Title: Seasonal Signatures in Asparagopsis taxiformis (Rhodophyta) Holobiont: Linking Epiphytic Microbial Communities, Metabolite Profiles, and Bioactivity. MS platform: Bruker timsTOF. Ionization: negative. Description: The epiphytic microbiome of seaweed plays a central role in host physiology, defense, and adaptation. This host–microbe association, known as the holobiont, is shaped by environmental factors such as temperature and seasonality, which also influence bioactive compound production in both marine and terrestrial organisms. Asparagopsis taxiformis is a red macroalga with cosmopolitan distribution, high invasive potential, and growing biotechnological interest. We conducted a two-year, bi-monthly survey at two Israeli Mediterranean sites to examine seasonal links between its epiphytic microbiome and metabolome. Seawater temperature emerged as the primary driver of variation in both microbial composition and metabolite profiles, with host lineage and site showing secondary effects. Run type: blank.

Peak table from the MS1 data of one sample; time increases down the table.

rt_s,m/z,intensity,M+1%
16,308.8847,1.4e3,-
19,255.2337,1.4e3,-
21,388.8367,1.3e3,-
26,174.9928,1.3e3,-
33,436.8424,1.5e3,-
34,540.8097,1.4e3,-
34,144.9651,1.4e3,-
38,166.9577,1.4e3,-
39,452.8128,1.5e3,-
42,372.8626,1.4e3,-
42,246.9307,1.3e3,-
47,386.8414,1.2e3,-
49,330.8792,1.6e3,-
49,450.8208,1.4e3,-
54,116.9508,1.3e3,-
54,376.9076,1.3e3,-
59,310.9357,1.2e3,-
63,264.9259,1.3e3,-
64,255.2333,1.4e3,-
64,154.9479,1.1e3,-
75,255.2337,1.5e3,-
76,244.9068,1.3e3,-
78,264.9087,1.4e3,-
86,246.9306,1.5e3,-
89,310.9360,1.3e3,-
91,204.9710,1.4e3,-
96,500.8158,1.3e3,-
97,264.9263,1.3e3,-
98,116.9508,1.4e3,-
100,142.9965,1.4e3,-
104,204.9137,1.4e3,-
104,235.9057,1.3e3,-
104,224.9167,1.3e3,-
106,262.9080,1.2e3,-
110,308.8845,1.4e3,-
113,204.9715,1.3e3,-
114,388.8363,1.3e3,-
115,246.9308,1.3e3,-
117,176.9362,1.2e3,-
122,452.8124,1.3e3,-
125,204.9140,1.3e3,-
132,235.9059,1.3e3,-
134,176.9362,1.3e3,-
138,308.8850,1.2e3,-
141,388.8371,1.3e3,-
147,235.9062,1.3e3,-
150,246.9307,1.2e3,-
154,291.8966,1.2e3,-
158,452.8122,1.5e3,-
164,116.9509,1.5e3,-
170,235.9057,1.4e3,-
173,310.8786,1.1e3,-
175,308.8843,1.3e3,-
177,262.9083,1.2e3,-
178,364.8742,1.3e3,-
181,204.9141,1.3e3,-
182,255.2338,1.4e3,-
183,142.9965,1.5e3,-
189,270.9431,1.3e3,-
190,204.9709,1.2e3,-
195,246.9308,1.5e3,-
201,176.9365,1.4e3,-
201,255.2337,1.3e3,-
204,270.9430,1.3e3,-
209,452.8143,1.2e3,-
211,204.9710,1.4e3,-
214,142.9967,1.2e3,-
225,410.8255,1.2e3,-
226,142.9963,1.4e3,-
229,264.9086,1.2e3,-
230,352.8647,1.3e3,-
232,224.9166,1.1e3,-
234,117.9289,1.3e3,-
236,450.8204,1.5e3,-
238,464.8240,1.2e3,-
241,388.8362,1.6e3,-
243,142.9966,1.5e3,-
244,494.8007,1.3e3,-
247,224.9166,1.4e3,-
248,100.9734,1.2e3,-
249,117.9288,1.4e3,-
250,255.2337,1.3e3,-
251,436.8409,1.2e3,-
260,300.8971,1.3e3,-
267,370.8737,1.3e3,-
268,255.2336,1.2e3,-
268,447.8343,1.1e3,-
270,370.8901,1.2e3,-
273,344.8550,1.2e3,-
273,238.9138,1.2e3,-
274,144.9652,1.4e3,-
276,422.8373,1.2e3,-
279,224.9164,1.4e3,-
280,520.8148,1.4e3,-
281,346.8484,1.3e3,-
282,452.8126,1.4e3,-
282,264.9088,1.3e3,-
283,300.8967,1.3e3,-
285,447.8340,1.4e3,-
286,142.9964,1.6e3,-
